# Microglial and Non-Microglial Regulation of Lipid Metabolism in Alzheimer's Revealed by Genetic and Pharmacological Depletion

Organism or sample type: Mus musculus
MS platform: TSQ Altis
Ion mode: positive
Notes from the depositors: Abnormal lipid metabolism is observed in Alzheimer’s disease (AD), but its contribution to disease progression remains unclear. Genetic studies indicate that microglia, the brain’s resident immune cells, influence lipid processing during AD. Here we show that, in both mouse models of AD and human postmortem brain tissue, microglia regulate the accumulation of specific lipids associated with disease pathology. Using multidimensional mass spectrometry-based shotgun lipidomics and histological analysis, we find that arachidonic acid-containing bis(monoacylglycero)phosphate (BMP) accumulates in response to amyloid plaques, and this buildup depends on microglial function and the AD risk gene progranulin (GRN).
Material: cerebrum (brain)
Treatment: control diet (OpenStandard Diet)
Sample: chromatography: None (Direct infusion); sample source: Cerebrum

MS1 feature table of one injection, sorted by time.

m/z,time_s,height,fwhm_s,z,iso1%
969.6,96,2.4e5,3,-,-
869.2,96,2.3e5,6,-,-
639.3,96,2.0e5,19,-,-
655.9,96,1.6e5,8,-,-
672.4,96,1.3e5,14,-,-
704.6,97,4.0e5,6,-,-
745.6,97,3.7e5,35,-,-
719.8,97,3.2e5,28,-,-
718.4,97,2.6e5,17,-,-
938.4,97,2.5e5,25,-,-
925.0,97,2.4e5,21,-,-
910.0,97,1.9e5,10,-,-
613.2,97,1.6e5,5,-,-
616.1,97,1.5e5,7,-,-
636.7,97,1.2e5,20,-,-
983.1,98,2.4e5,13,-,-
926.2,98,2.3e5,22,-,-
707.1,98,2.1e5,8,-,-
907.0,98,2.0e5,12,-,-
610.5,98,1.4e5,12,-,-
891.9,99,2.6e5,36,-,-
970.0,99,2.6e5,8,-,-
600.9,99,1.9e5,17,-,-
830.0,99,1.8e5,7,-,-
746.6,99,9.8e5,39,-,-
889.2,99,2.3e5,11,-,-
988.2,99,2.3e5,8,-,-
715.9,99,2.1e5,9,-,-
618.6,99,1.4e5,14,-,-
641.6,99,1.4e5,4,-,-
862.7,100,3.5e5,31,-,-
858.1,100,3.4e5,6,-,-
895.0,100,3.0e5,23,-,-
937.8,100,2.3e5,55,-,-
615.7,100,2.2e5,25,-,-
665.0,100,1.4e5,5,-,-
897.4,101,4.2e5,50,-,-
997.4,101,2.5e5,25,-,-
921.1,101,2.4e5,14,-,-
980.9,101,2.3e5,26,-,-
985.1,101,2.0e5,6,-,-
647.9,101,1.6e5,8,-,-
637.8,101,1.5e5,26,-,-
912.9,102,3.1e5,10,-,-
890.5,102,2.4e5,12,-,-
995.3,102,2.3e5,25,-,-
956.3,102,2.2e5,4,-,-
989.8,102,2.1e5,11,-,-
903.1,102,2.0e5,7,-,-
613.6,102,1.8e5,26,-,-
748.8,103,8.0e5,14,1,76
717.9,103,3.0e5,7,-,-
931.7,103,2.8e5,26,-,-
972.6,103,2.6e5,12,-,-
713.3,103,2.3e5,6,-,-
969.6,103,2.2e5,16,-,-
908.7,103,2.0e5,7,-,-
619.0,103,1.3e5,9,-,-
711.0,103,6.4e5,13,-,-
745.3,103,3.6e5,6,-,-
853.0,103,2.7e5,15,-,-
927.3,103,2.5e5,9,-,-
923.3,103,2.4e5,41,-,-
963.5,103,2.2e5,21,-,-
650.9,103,1.0e5,6,-,-
888.7,104,2.9e5,10,-,-
964.2,104,2.6e5,10,-,-
940.1,104,2.2e5,6,-,-
984.7,104,2.1e5,22,-,-
706.7,104,1.9e5,6,-,-
730.8,105,5.2e5,8,-,-
898.3,105,2.9e5,5,-,-
910.6,105,2.5e5,18,-,-
920.1,105,2.4e5,14,-,-
641.3,105,1.5e5,19,-,-
633.6,106,2.7e5,26,-,-
943.7,106,2.6e5,12,-,-
651.8,106,2.3e5,8,-,-
951.1,106,2.2e5,6,-,-
645.1,106,2.1e5,8,-,-
686.2,106,1.6e5,14,-,-
946.4,107,3.2e5,3,1,36
648.2,107,2.1e5,6,-,-
998.9,107,2.1e5,17,-,-
875.2,107,2.1e5,18,-,-
933.1,107,2.0e5,9,-,-
887.3,107,2.0e5,12,-,-
627.2,107,2.0e5,18,-,-
624.4,107,4.8e5,18,-,-
712.1,107,3.8e5,10,-,-
915.2,107,3.4e5,10,-,-
944.0,107,3.3e5,16,-,-
845.8,107,2.8e5,5,-,-
884.2,107,2.7e5,14,-,-
928.4,107,2.5e5,42,-,-
607.5,107,1.4e5,6,-,-
747.9,108,4.2e5,10,-,-
867.9,108,3.0e5,6,-,-
861.3,109,3.6e5,10,-,-
941.3,109,3.2e5,18,-,-
